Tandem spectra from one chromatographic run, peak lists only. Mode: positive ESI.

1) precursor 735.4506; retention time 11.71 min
BEGIN PEAKS
735.4520|1000;
733.4772|259;
600.8882|199;
429.2834|176;
345.2480|170;
345.1704|196;
287.1286|176;
267.1182|182;
175.0360|208;
88.0513|167
END PEAKS

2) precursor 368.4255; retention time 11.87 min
BEGIN PEAKS
368.4253|1000;
332.3263|82;
327.1825|80;
326.3237|79;
325.3254|101;
324.3257|407;
259.0679|77;
179.9542|86;
175.0311|76;
90.9721|81
END PEAKS

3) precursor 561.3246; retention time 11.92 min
BEGIN PEAKS
561.3209|736;
559.5195|1000;
559.4606|353;
559.3873|754;
558.5295|193;
516.3228|181;
312.3287|193;
258.1152|261;
255.1568|178;
200.8642|178
END PEAKS

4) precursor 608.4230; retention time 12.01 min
BEGIN PEAKS
608.4261|1000;
606.4566|184;
606.3768|112;
605.4129|177;
505.7726|124;
437.7751|121;
435.3246|121;
282.3157|306;
200.1193|112;
117.0898|114
END PEAKS

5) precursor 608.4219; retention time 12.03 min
BEGIN PEAKS
608.4222|1000;
606.4001|59;
605.4135|49;
538.5927|51;
328.3565|53;
282.3183|208;
219.0293|49;
177.0121|53;
136.0056|52;
87.0455|62
END PEAKS

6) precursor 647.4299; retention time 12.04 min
BEGIN PEAKS
645.5028|134;
609.4257|285;
608.4199|1000;
349.2687|107;
250.0647|110;
199.0069|113;
196.1958|108;
163.0085|108;
148.9771|111;
124.0894|151
END PEAKS

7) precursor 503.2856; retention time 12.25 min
BEGIN PEAKS
503.2810|1000;
501.3871|149;
457.2742|187;
454.0079|145;
445.3372|141;
406.9784|187;
401.2560|154;
399.2297|149;
176.0791|143;
80.9490|141
END PEAKS

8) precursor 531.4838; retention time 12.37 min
BEGIN PEAKS
531.4833|1000;
529.4652|285;
473.4232|213;
359.1736|179;
307.1192|295;
293.1759|147;
176.0816|157;
122.9643|174;
90.9784|193;
82.9454|159
END PEAKS

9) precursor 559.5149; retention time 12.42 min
BEGIN PEAKS
559.5162|1000;
557.3732|224;
506.0702|230;
498.1993|245;
349.2086|204;
322.2895|214;
306.8971|191;
267.0084|219;
218.9208|214;
216.9292|303
END PEAKS

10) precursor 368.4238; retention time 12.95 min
BEGIN PEAKS
368.4230|1000;
325.3282|86;
324.3235|235;
302.3370|40;
260.1335|43;
250.8527|45;
180.0468|38;
145.1003|36;
100.9761|37;
83.0887|46
END PEAKS

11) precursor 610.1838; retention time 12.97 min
BEGIN PEAKS
418.9969|315;
357.0667|233;
356.0686|455;
355.0694|1000;
299.0604|345;
285.0083|251;
239.0950|353;
221.0836|342;
167.0563|288;
149.0429|329
END PEAKS

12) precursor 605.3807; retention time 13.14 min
BEGIN PEAKS
603.4108|235;
539.4012|115;
538.3965|361;
537.4977|125;
537.3945|1000;
469.3592|120;
408.7537|118;
282.3158|137;
89.0580|120;
87.0416|116
END PEAKS

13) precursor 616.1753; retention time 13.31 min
BEGIN PEAKS
616.1728|1000;
614.1802|130;
569.3053|122;
557.1671|291;
274.0943|160;
252.2719|114;
218.9949|130;
208.9360|124;
201.1090|148;
137.0851|134
END PEAKS

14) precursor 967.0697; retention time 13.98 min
BEGIN PEAKS
923.0282|244;
922.0062|1000;
909.6107|123;
903.5178|130;
889.7383|161;
810.6257|121;
758.7031|182;
725.6173|156;
700.2845|130;
487.0274|135
END PEAKS

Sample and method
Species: Mus musculus
Acquired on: maXis
Extract: methanol-water (1:1)
Method: extraction methanol-water (1:1); C18 positive ESI
Sex: female
Health: healthy
Genotype: specific pathogen free
Dataset: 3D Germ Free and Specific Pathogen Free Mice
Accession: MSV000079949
